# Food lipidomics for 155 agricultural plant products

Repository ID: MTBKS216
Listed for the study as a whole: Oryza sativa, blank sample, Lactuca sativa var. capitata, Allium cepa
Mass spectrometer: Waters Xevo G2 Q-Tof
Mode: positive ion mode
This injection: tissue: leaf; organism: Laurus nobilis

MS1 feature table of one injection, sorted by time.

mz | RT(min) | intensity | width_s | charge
196.998 | 0.08 | 6.6e2 | 3 | -
147.930 | 0.11 | 9.9e2 | 7 | -
171.145 | 0.13 | 6.9e2 | 2 | -
170.128 | 0.15 | 6.5e2 | 2 | -
182.980 | 0.15 | 6.2e2 | 2 | -
171.150 | 0.16 | 8.8e2 | 3 | 1
155.971 | 0.16 | 4.0e2 | 1 | -
155.975 | 0.17 | 5.1e2 | 3 | -
197.005 | 0.17 | 4.2e2 | 2 | -
188.956 | 0.18 | 6.5e2 | 7 | -
170.126 | 0.19 | 4.4e2 | 3 | -
190.956 | 0.19 | 7.8e2 | 21 | -
147.932 | 0.19 | 8.4e2 | 9 | -
170.129 | 0.20 | 7.0e2 | 2 | -
146.980 | 0.21 | 4.6e2 | 4 | -
171.146 | 0.21 | 7.1e2 | 3 | -
276.622 | 0.23 | 7.2e2 | 5 | -
169.043 | 0.23 | 7.1e2 | 10 | -
145.048 | 0.27 | 2.3e3 | 5 | -
205.072 | 0.27 | 2.3e3 | 5 | -
189.039 | 0.27 | 2.0e3 | 7 | -
104.107 | 0.27 | 1.4e3 | 5 | -
163.060 | 0.27 | 6.5e2 | 7 | -
207.137 | 0.30 | 2.4e3 | 13 | -
123.044 | 0.30 | 2.1e3 | 7 | -
181.085 | 0.30 | 1.9e3 | 21 | -
449.109 | 0.30 | 1.8e3 | 9 | -
193.157 | 0.30 | 1.7e3 | 9 | -
137.059 | 0.30 | 1.5e3 | 21 | -
217.123 | 0.30 | 8.1e2 | 22 | -
171.116 | 0.34 | 2.7e3 | 9 | -
175.112 | 0.34 | 2.4e3 | 13 | -
203.108 | 0.34 | 2.2e3 | 17 | -
173.096 | 0.34 | 2.0e3 | 9 | -
219.136 | 0.34 | 1.6e3 | 11 | -
177.091 | 0.34 | 1.4e3 | 15 | -
225.148 | 0.34 | 1.3e3 | 15 | -
293.172 | 0.34 | 1.2e3 | 9 | -
151.111 | 0.34 | 1.1e3 | 21 | -
205.123 | 0.34 | 1.0e3 | 19 | -
281.137 | 0.34 | 9.1e2 | 13 | -
161.060 | 0.34 | 7.2e2 | 17 | -
271.127 | 0.34 | 6.5e2 | 13 | -
179.070 | 0.34 | 4.9e2 | 28 | -
107.085 | 0.38 | 1.9e3 | 17 | -
143.084 | 0.38 | 1.8e3 | 13 | -
161.096 | 0.38 | 1.5e3 | 34 | -
191.106 | 0.38 | 1.1e3 | 13 | -
143.108 | 0.38 | 1.0e3 | 19 | -
231.098 | 0.41 | 1.4e3 | 23 | -
179.107 | 0.41 | 1.0e3 | 13 | -
417.262 | 0.41 | 1.0e3 | 13 | -
137.096 | 0.41 | 8.7e2 | 15 | -
139.072 | 0.41 | 4.0e2 | 21 | -
239.197 | 0.45 | 1.1e3 | 19 | -
221.150 | 0.45 | 1.0e3 | 13 | -
177.128 | 0.45 | 9.0e2 | 23 | -
160.119 | 0.45 | 7.5e2 | 10 | -
272.223 | 0.45 | 7.3e2 | 10 | -
125.096 | 0.45 | 5.9e2 | 38 | -
181.121 | 0.45 | 5.0e2 | 17 | -
109.101 | 0.48 | 1.7e3 | 13 | -
501.312 | 0.48 | 1.0e3 | 17 | -
247.167 | 0.48 | 1.0e3 | 11 | -
552.347 | 0.48 | 4.6e2 | 11 | -
164.151 | 0.48 | 4.3e2 | 9 | -
441.143 | 0.51 | 1.4e3 | 15 | -
127.111 | 0.51 | 1.3e3 | 11 | -
177.163 | 0.51 | 8.8e2 | 42 | -
149.932 | 0.51 | 8.0e2 | 24 | -
170.125 | 0.51 | 6.1e2 | 13 | -
465.306 | 0.51 | 4.1e2 | 13 | -
363.236 | 0.51 | 3.8e2 | 16 | -
193.121 | 0.55 | 1.9e3 | 9 | -
277.178 | 0.55 | 1.6e3 | 11 | -
105.070 | 0.55 | 1.6e3 | 17 | -
399.253 | 0.55 | 1.5e3 | 15 | -
157.064 | 0.55 | 1.2e3 | 19 | -
434.286 | 0.55 | 1.2e3 | 13 | -
194.091 | 0.55 | 8.5e2 | 9 | -
517.313 | 0.55 | 7.4e2 | 15 | -
449.305 | 0.55 | 7.4e2 | 13 | -
435.286 | 0.55 | 7.0e2 | 16 | -
485.325 | 0.55 | 6.9e2 | 14 | -
373.165 | 0.55 | 5.7e2 | 13 | -
497.288 | 0.55 | 5.7e2 | 13 | -
459.318 | 0.55 | 5.4e2 | 27 | -
417.269 | 0.55 | 5.4e2 | 14 | -
535.333 | 0.55 | 5.2e2 | 23 | -
366.243 | 0.55 | 4.3e2 | 16 | -
151.075 | 0.59 | 2.3e3 | 27 | -
357.168 | 0.59 | 1.6e3 | 23 | -
418.290 | 0.59 | 1.4e3 | 16 | -
514.309 | 0.59 | 1.2e3 | 9 | -
320.058 | 0.59 | 7.6e2 | 10 | -
501.324 | 0.59 | 6.8e2 | 27 | -
155.972 | 0.59 | 5.8e2 | 12 | -
385.239 | 0.59 | 5.8e2 | 9 | -
179.145 | 0.59 | 4.4e2 | 19 | -
531.314 | 0.59 | 4.4e2 | 26 | -
223.172 | 0.59 | 4.0e2 | 10 | -
467.308 | 0.62 | 1.2e3 | 13 | -
381.249 | 0.62 | 8.2e2 | 9 | -
400.283 | 0.62 | 7.5e2 | 14 | -
469.320 | 0.62 | 6.3e2 | 21 | -
222.188 | 0.66 | 1.1e3 | 16 | -
516.331 | 0.66 | 9.4e2 | 12 | -
546.295 | 0.66 | 9.2e2 | 25 | -
170.129 | 0.66 | 6.5e2 | 20 | -
188.958 | 0.66 | 4.4e2 | 31 | -
481.297 | 0.69 | 1.3e3 | 8 | -
467.313 | 0.69 | 9.9e2 | 10 | -
450.292 | 0.69 | 7.6e2 | 12 | -
515.314 | 0.69 | 6.9e2 | 8 | -
343.152 | 0.69 | 6.2e2 | 10 | -
205.191 | 0.70 | 9.7e2 | 12 | -
546.313 | 0.70 | 6.0e2 | 20 | -
502.327 | 0.70 | 5.6e2 | 19 | -
452.300 | 0.70 | 5.1e2 | 14 | -
530.312 | 0.72 | 1.4e3 | 25 | -
149.093 | 0.72 | 1.1e3 | 16 | -
252.191 | 0.72 | 4.6e2 | 31 | -
144.983 | 0.72 | 4.1e2 | 19 | -
149.132 | 0.75 | 2.0e3 | 12 | -
215.105 | 0.75 | 1.8e3 | 10 | -
149.098 | 0.75 | 1.1e3 | 14 | -
228.175 | 0.75 | 9.5e2 | 11 | -
169.102 | 0.79 | 2.2e3 | 12 | -
149.059 | 0.79 | 2.0e3 | 11 | -
133.064 | 0.79 | 1.9e3 | 13 | -
135.079 | 0.79 | 1.8e3 | 10 | -
123.116 | 0.79 | 1.7e3 | 12 | -
182.108 | 0.79 | 1.2e3 | 9 | -
121.065 | 0.79 | 1.1e3 | 13 | -
175.113 | 0.79 | 1.1e3 | 14 | -
288.287 | 0.79 | 7.6e2 | 19 | -
465.297 | 0.83 | 2.1e3 | 17 | -
141.090 | 0.83 | 1.6e3 | 11 | -
123.079 | 0.83 | 1.4e3 | 12 | -
117.070 | 0.83 | 1.1e3 | 10 | -
177.125 | 0.83 | 1.0e3 | 15 | -
177.061 | 0.83 | 9.1e2 | 12 | -
111.081 | 0.83 | 9.0e2 | 14 | -
163.108 | 0.83 | 5.9e2 | 14 | -
256.225 | 0.83 | 5.8e2 | 14 | -
216.112 | 0.83 | 4.1e2 | 9 | -
227.062 | 0.83 | 3.7e2 | 9 | -
236.200 | 0.86 | 1.9e3 | 11 | -
495.270 | 0.86 | 9.6e2 | 13 | -
463.280 | 0.86 | 3.9e2 | 8 | -
265.146 | 0.90 | 8.2e2 | 12 | -
365.253 | 0.90 | 7.1e2 | 12 | -
497.287 | 0.90 | 6.0e2 | 17 | -
513.284 | 0.90 | 5.7e2 | 26 | -
219.134 | 0.90 | 4.6e2 | 17 | -
415.241 | 0.90 | 4.2e2 | 8 | -
514.324 | 0.93 | 1.2e3 | 12 | -
529.275 | 0.93 | 8.7e2 | 12 | -
349.138 | 0.93 | 7.8e2 | 5 | -
147.929 | 0.93 | 7.0e2 | 35 | -
479.270 | 0.93 | 5.6e2 | 16 | -
394.265 | 0.93 | 5.3e2 | 12 | -
170.132 | 0.93 | 4.9e2 | 14 | -
247.205 | 0.96 | 5.7e2 | 14 | -
153.125 | 0.96 | 3.8e2 | 8 | -
188.955 | 0.96 | 3.8e2 | 4 | -
483.303 | 0.97 | 1.3e3 | 25 | -
265.220 | 0.97 | 6.6e2 | 4 | -
402.266 | 0.97 | 4.1e2 | 3 | -
213.131 | 0.98 | 6.4e2 | 8 | -
483.321 | 0.98 | 5.9e2 | 12 | -
155.972 | 0.98 | 5.9e2 | 1 | -
197.002 | 0.98 | 5.5e2 | 7 | -
200.149 | 0.98 | 4.3e2 | 3 | -
286.121 | 0.99 | 1.4e3 | 1 | -
232.142 | 0.99 | 4.3e2 | 12 | -
381.242 | 0.99 | 1.2e3 | 11 | 1
265.140 | 0.99 | 1.0e3 | 3 | -
500.339 | 0.99 | 5.0e2 | 8 | -
397.232 | 1.00 | 8.2e2 | 7 | -
197.129 | 1.00 | 8.1e2 | 5 | -
435.300 | 1.00 | 6.8e2 | 3 | -
329.267 | 1.00 | 5.7e2 | 4 | -
149.129 | 1.00 | 5.1e2 | 3 | -
367.261 | 1.00 | 5.0e2 | 1 | -
499.314 | 1.00 | 4.9e2 | 1 | -
420.306 | 1.00 | 2.1e3 | 2 | -
253.181 | 1.00 | 1.1e3 | 2 | -
267.233 | 1.00 | 8.1e2 | 7 | -
133.096 | 1.00 | 8.0e2 | 3 | -
251.164 | 1.00 | 7.4e2 | 1 | -
249.222 | 1.01 | 6.8e2 | 3 | -
205.160 | 1.01 | 6.7e2 | 5 | -
519.341 | 1.01 | 6.6e2 | 3 | -
436.296 | 1.01 | 4.6e2 | 3 | -
253.168 | 1.01 | 7.3e2 | 3 | -
399.245 | 1.01 | 5.2e2 | 2 | -
344.188 | 1.01 | 4.9e2 | 4 | -
231.212 | 1.01 | 4.8e2 | 3 | -
249.184 | 1.01 | 4.3e2 | 6 | -
